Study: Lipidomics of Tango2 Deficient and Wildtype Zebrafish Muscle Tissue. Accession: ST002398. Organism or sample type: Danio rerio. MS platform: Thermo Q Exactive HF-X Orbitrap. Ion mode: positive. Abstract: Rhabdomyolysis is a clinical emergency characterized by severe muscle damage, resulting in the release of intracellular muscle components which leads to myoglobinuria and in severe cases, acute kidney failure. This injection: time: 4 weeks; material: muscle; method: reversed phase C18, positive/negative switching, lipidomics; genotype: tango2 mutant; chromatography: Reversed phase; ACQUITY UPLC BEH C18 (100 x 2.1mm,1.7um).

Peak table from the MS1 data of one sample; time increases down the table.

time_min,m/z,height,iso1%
11.76,283.2637,2.7e6,-
11.76,856.6716,2.5e6,-
11.76,343.2958,2.2e6,-
11.76,848.6174,2.0e6,-
11.78,761.6539,2.4e7,48
11.78,1006.7263,6.8e6,72
11.78,806.6082,5.1e6,76
11.78,593.5509,3.3e6,-
11.78,742.6204,2.7e6,-
11.78,679.5278,2.6e6,-
11.80,828.6131,9.1e6,52
11.80,664.6233,8.3e6,41
11.80,682.6333,8.0e6,47
11.80,641.5510,7.1e6,44
11.80,889.7197,7.0e6,-
11.80,810.6826,6.9e6,-
11.80,612.5934,6.8e6,43
11.80,1020.3384,5.8e6,97
11.80,844.6893,4.9e6,-
11.80,942.6944,4.6e6,-
11.80,594.5828,3.8e6,-
11.80,906.7244,2.5e6,-
11.80,699.6009,1.9e6,-
11.82,663.5562,4.1e7,45
11.82,711.5547,1.2e7,48
11.82,944.7056,1.1e7,62
11.82,822.6007,1.0e7,47
11.82,685.5389,9.0e6,45
11.82,782.6065,8.3e6,-
11.82,333.2792,6.5e6,-
11.82,681.5842,5.8e6,46
11.82,687.5942,5.6e6,-
11.82,641.5882,4.4e6,-
11.82,727.5273,2.7e6,-
11.85,795.6366,2.9e7,-
11.85,657.5828,2.2e7,48
11.85,779.6627,1.5e7,40
11.85,796.6247,1.2e7,-
11.85,820.5850,1.2e7,44
11.85,407.3161,1.1e7,31
11.85,755.6450,5.4e6,-
11.85,487.2828,4.9e6,-
11.85,625.5176,3.0e6,-
11.85,833.7604,2.0e6,-
11.87,800.6576,1.4e7,50
11.87,943.7427,4.5e6,-
11.87,698.5951,2.3e6,-
11.87,765.6096,2.2e6,-
11.87,709.5169,2.1e6,-
11.89,845.7122,3.0e7,52
11.89,683.5019,2.2e7,44
11.89,671.5620,1.3e7,54
11.89,287.2373,1.1e7,-
11.89,693.5439,1.0e7,42
11.89,688.5900,1.0e7,-
11.89,568.5669,5.8e6,-
11.89,666.6396,3.7e6,-
11.89,655.5285,3.7e6,-
11.89,910.6912,3.4e6,65
11.89,715.5873,2.8e6,-
11.89,778.6590,2.5e6,-
11.89,851.6747,2.3e6,-
11.89,650.5730,2.3e6,-
11.89,648.6268,2.2e6,-
11.91,361.2742,2.5e7,25
11.91,627.5339,2.5e7,43
11.91,651.5576,1.9e7,46
11.91,619.5664,1.3e7,40
11.91,970.7265,1.1e7,68
11.91,794.6879,9.4e6,57
11.91,359.2585,7.5e6,-
11.91,269.2267,7.2e6,-
11.91,939.8491,4.3e6,77
11.91,592.5669,3.6e6,-
11.91,669.5837,3.3e6,-
11.91,647.6713,3.1e6,-
11.91,595.4729,1.9e6,-
11.93,601.5398,2.7e7,37
11.93,878.6642,2.2e7,60
11.93,633.4856,1.7e7,40
11.93,586.5415,1.0e7,-
11.93,613.4611,9.5e6,-
11.93,621.5464,9.1e6,49
11.93,633.5448,7.7e6,44
11.93,595.5305,7.1e6,-
11.93,884.6751,6.5e6,51
11.93,575.5240,6.2e6,-
11.93,411.3472,3.5e6,-
11.93,265.2529,3.2e6,-
11.93,1222.0765,3.2e6,84
11.93,644.5632,3.2e6,-
11.93,659.5943,3.0e6,-
11.93,439.3788,2.8e6,-
11.93,642.6010,2.7e6,-
11.93,624.5925,2.6e6,-
11.93,790.5637,2.1e6,-
11.93,932.7395,1.9e6,-
11.96,994.7269,3.2e7,64
11.96,591.4968,2.6e7,41
11.96,387.2898,2.2e7,29
11.96,704.5587,1.1e7,37
11.96,659.5019,1.0e7,46
11.96,627.5567,8.5e6,-
11.96,589.5557,7.3e6,49
11.96,1212.0367,6.3e6,84
11.96,640.6250,6.1e6,42
11.96,837.6864,5.9e6,-
11.96,649.5174,5.7e6,44
11.96,752.5576,5.6e6,-
11.96,392.2927,5.5e6,-
11.96,1196.0629,4.8e6,97
11.96,622.6137,3.6e6,-
11.96,802.6778,3.5e6,-
11.96,736.5793,3.3e6,-
11.96,1238.0515,3.1e6,97
11.96,588.5734,2.8e6,-
11.98,892.6791,3.2e7,54
11.98,880.6808,1.3e7,48
11.98,628.5565,9.0e6,-
11.98,678.6403,8.9e6,51
11.98,824.6582,5.3e6,-
11.98,311.2582,3.0e6,-
12.00,626.6087,1.4e7,46
12.00,696.6506,1.3e7,51
12.00,864.6457,1.2e7,56
12.00,365.3054,7.5e6,-
12.00,752.6401,7.4e6,-
12.00,858.7043,6.4e6,44
12.00,648.5911,3.9e6,-
12.00,467.4101,3.5e6,-
12.00,648.5644,2.8e6,-
12.00,770.6490,2.7e6,-
12.00,355.3208,1.8e6,-
12.03,866.6634,3.5e7,57
12.03,629.5512,1.9e7,42
12.03,832.6453,1.2e7,78
12.03,677.5723,8.0e6,46
12.03,756.5911,5.9e6,45
12.03,926.7446,5.6e6,65
12.03,801.6880,5.1e6,-
12.03,367.3211,4.5e6,-
12.03,649.6605,4.2e6,-
12.03,954.7265,3.9e6,52
12.03,972.7337,3.6e6,-
12.03,630.6178,3.2e6,-
12.03,1107.0275,2.7e6,-
12.03,900.7282,2.5e6,73
12.03,891.7065,2.4e6,-
12.03,773.5905,1.8e6,-
12.05,652.6245,4.3e7,45
12.05,832.6878,4.0e7,52
12.05,838.6300,3.1e7,58
12.05,337.2737,2.6e7,24
12.05,812.6157,2.3e7,-
12.05,1042.7245,2.1e7,74
12.05,838.6948,1.4e7,-
12.05,669.6294,1.4e7,-
12.05,1026.7509,8.6e6,56
12.05,930.6944,7.7e6,73
12.05,870.6432,7.5e6,-
12.05,796.6405,6.4e6,-
12.05,600.5718,5.5e6,-
12.05,296.2949,4.3e6,-
12.05,680.6549,4.1e6,-
12.05,1058.6989,3.8e6,-
12.05,874.6922,3.5e6,-
12.05,1659.3119,3.0e6,-
12.05,865.6955,2.8e6,-
12.05,1794.4900,1.8e6,-
12.07,808.6670,2.5e7,-
12.07,848.6610,1.6e7,44
12.07,1626.3658,1.2e7,90
12.07,871.5740,1.1e7,64
12.07,947.9121,1.1e7,57
12.07,890.6606,1.0e7,-
12.07,1629.3265,9.6e6,95
12.07,634.6135,8.0e6,41
12.07,386.3421,7.5e6,27
12.07,1603.3119,6.8e6,95
12.07,826.6718,6.0e6,49
12.07,968.7027,4.1e6,-
12.07,832.2411,3.3e6,-
12.07,833.2412,3.0e6,-
12.07,761.6244,2.9e6,-
12.07,311.2945,2.8e6,-
12.09,775.6706,3.3e7,52
12.09,967.8806,3.0e7,69
12.09,795.6774,1.5e7,48
12.09,851.6387,1.4e7,59
12.09,667.6137,1.3e7,-
12.09,949.8696,3.9e6,-
12.09,1025.9348,3.7e6,74
12.09,1655.3401,2.9e6,-
12.09,1726.4668,1.9e6,-
12.09,299.2584,1.8e6,-
12.12,839.7015,5.0e7,52
12.12,602.5880,3.7e7,43
12.12,904.6795,2.1e7,54
12.12,642.5798,1.1e7,39
12.12,1600.3506,6.6e6,99
12.12,875.7150,4.8e6,57
12.12,783.6118,2.5e6,-
12.14,894.6949,5.0e7,60
12.14,385.2740,3.6e7,29
12.14,591.5356,2.1e7,43
12.14,565.5198,1.5e7,41
12.14,327.2895,1.4e7,21
12.14,688.5880,1.1e7,38
12.14,693.5436,1.1e7,45
12.14,671.5590,8.8e6,56
12.14,608.5980,8.1e6,52
12.14,675.5325,7.6e6,-
12.14,605.5123,7.4e6,37
12.14,656.6187,7.1e6,42
12.14,626.5733,6.5e6,40
12.14,654.6365,6.3e6,57
12.14,670.5776,5.4e6,-
12.14,1068.7403,5.3e6,-
12.14,590.5877,4.9e6,-
12.14,762.6381,4.8e6,52
12.14,636.6282,3.9e6,-
12.14,659.5603,3.7e6,-
12.14,740.6417,3.1e6,55
12.14,467.3737,3.1e6,-
12.14,600.5561,2.4e6,-
12.14,945.7098,1.9e6,-
12.16,782.6516,4.9e7,54
12.16,793.6772,4.6e7,47
12.16,822.6440,3.8e7,46
12.16,918.6950,3.0e7,63
12.16,620.5981,1.6e7,44
12.16,769.6594,1.2e7,53
12.16,750.5780,1.1e7,-
12.16,825.6234,1.1e7,-
12.16,800.6170,8.4e6,51
12.16,718.5748,8.1e6,32
12.16,734.6048,6.4e6,45
12.16,659.5984,6.2e6,52
12.16,807.6750,5.3e6,-
12.16,637.6269,4.6e6,-
12.16,965.8640,3.1e6,-
12.16,745.5940,2.4e6,-
12.16,850.6324,2.3e6,-
12.16,837.6180,2.0e6,-
12.18,264.2688,2.2e7,20
12.18,668.5943,2.2e7,42
12.18,616.5645,1.8e7,40
12.18,863.6176,1.2e7,46
12.18,389.3055,1.1e7,-
12.18,646.6121,1.0e7,45
12.18,593.4574,8.7e6,40
12.18,594.5824,8.3e6,-
12.18,558.5616,7.6e6,-
12.18,879.5940,5.0e6,-
12.18,841.6357,4.6e6,-
12.18,565.4260,4.5e6,-
12.18,718.6561,4.1e6,-
12.18,652.5386,3.9e6,-
12.18,236.2375,3.7e6,-
12.18,781.5576,3.4e6,-
12.18,523.4728,2.2e6,-
12.18,777.6204,2.1e6,-
12.20,892.6799,3.1e7,59
12.20,1266.1331,3.1e7,90
12.20,774.6023,2.7e7,-
12.20,633.5826,1.9e7,45
12.20,600.5910,1.5e7,43
12.20,669.5444,1.3e7,48
12.20,664.5886,9.8e6,-
12.20,1246.1625,7.2e6,90
12.20,865.7205,6.6e6,56
12.20,363.2897,4.7e6,-
12.20,796.5842,3.0e6,-
12.20,335.2584,2.3e6,-
12.23,832.6655,4.0e7,47
12.23,792.6731,3.7e7,-
12.23,630.6195,1.4e7,42
12.23,810.6883,8.7e6,-
12.23,848.6366,5.0e6,-
12.23,996.7408,4.8e6,66
12.23,898.6900,3.9e6,53
12.23,681.5457,3.4e6,-
12.23,676.5886,2.7e6,-
12.23,355.3212,2.5e6,-
12.25,655.5672,2.3e7,45
12.25,920.7070,1.3e7,64
12.25,631.5283,1.3e7,41
12.25,677.5470,9.9e6,-
12.25,661.5757,5.2e6,-
12.25,637.5560,4.7e6,-
12.25,908.7383,4.6e6,57
12.25,818.6945,3.4e6,-
12.25,932.7390,3.4e6,-
12.25,615.5551,3.0e6,-
12.25,493.3894,2.9e6,-
12.25,657.5442,2.3e6,-
12.25,353.3055,2.2e6,-
12.25,723.5991,1.8e6,-
12.27,833.7120,3.1e7,52
12.27,640.6029,1.6e7,49
12.27,851.7037,1.6e7,-
12.27,664.6221,7.4e6,-
12.27,362.3267,6.1e6,-
12.27,849.6837,5.9e6,48
12.27,945.7586,4.8e6,51
12.27,822.6847,3.9e6,-
12.27,981.7788,3.9e6,59
12.27,744.5908,3.5e6,-
12.27,643.5661,2.4e6,-
12.27,939.7654,2.2e6,-
12.27,963.7675,2.1e6,-
12.27,878.6623,1.8e6,-
12.29,766.6571,4.0e7,50
12.29,640.6250,2.9e7,-
12.29,407.3162,1.9e7,24
12.29,604.6038,1.6e7,46
12.29,791.6852,8.6e6,-
12.29,631.5667,7.4e6,41
12.29,680.5971,7.2e6,68
12.29,623.6182,6.8e6,-
12.29,646.6347,6.7e6,-
12.29,662.6072,4.8e6,50
12.29,658.6144,4.2e6,-
12.29,333.2793,4.1e6,-
12.29,710.6670,3.8e6,54
12.29,653.5719,3.7e6,-
12.29,369.3370,3.3e6,-
12.29,586.5934,3.1e6,-
12.29,685.5167,2.6e6,-
12.32,784.6678,2.1e7,45
12.32,817.7005,1.0e7,-
12.32,673.5763,8.9e6,39
12.32,859.7274,6.7e6,51
12.32,880.6794,6.2e6,-
12.32,787.6076,3.7e6,-
12.32,965.7818,3.3e6,70
12.32,840.6221,2.4e6,-
12.32,847.6682,2.3e6,-
12.32,539.4111,1.9e6,-
12.34,825.6868,4.7e7,53
12.34,944.7116,4.0e7,59
12.34,946.7245,3.9e7,55
12.34,846.7049,3.5e7,53
12.34,796.6689,2.9e7,55
12.34,836.6616,2.5e7,46
12.34,834.6626,2.2e7,-
12.34,852.7121,2.2e7,62
12.34,614.5873,1.5e7,39
12.34,882.6934,1.3e7,55
12.34,634.6141,1.0e7,47
12.34,820.6886,9.7e6,37
12.34,826.6313,8.5e6,46
12.34,852.6426,7.4e6,-
12.34,638.6075,5.9e6,41
12.34,654.5795,5.3e6,-
12.34,278.2847,5.2e6,-
12.34,483.3689,4.3e6,-
12.34,511.4001,4.0e6,-
12.34,695.5589,3.0e6,-
12.34,705.5001,2.6e6,-
12.34,955.7635,2.5e6,-
12.34,928.7599,2.3e6,71
12.34,749.6274,2.2e6,-
12.34,902.7439,2.2e6,-
12.34,660.6300,2.0e6,-
12.34,937.7539,1.9e6,-
12.36,884.6766,2.4e7,62
12.36,972.7421,2.0e7,60
12.36,648.6287,1.4e7,48
12.36,772.2751,9.5e6,74
12.36,361.2742,7.1e6,-
12.36,642.6202,5.8e6,40
12.36,617.5513,5.0e6,39
12.36,889.6336,4.3e6,-
12.36,250.2533,4.0e6,-
12.36,811.6668,3.8e6,-
12.36,688.6220,3.5e6,-
12.36,672.6470,3.4e6,-
12.36,269.2267,3.2e6,-
12.36,619.4729,2.6e6,-
12.36,970.7244,2.6e6,-
12.36,338.3419,2.3e6,-
12.36,943.7314,2.2e6,-
12.36,652.5890,1.8e6,-
12.39,310.3108,2.6e7,20
12.39,910.6936,1.3e7,58
12.39,309.3268,7.0e6,-
12.39,596.5986,4.7e6,50
12.39,650.5813,4.4e6,-
12.39,578.5880,3.3e6,-
12.39,915.6509,2.0e6,-
12.41,918.6951,2.6e7,56
12.41,622.6148,1.4e7,-
12.41,877.7294,5.0e6,63
12.41,830.7101,4.3e6,-
12.41,717.6015,2.8e6,-
12.43,616.6043,2.0e7,45
12.43,641.6283,1.4e7,-
12.43,947.9131,1.2e7,67
12.43,670.6355,1.1e7,52
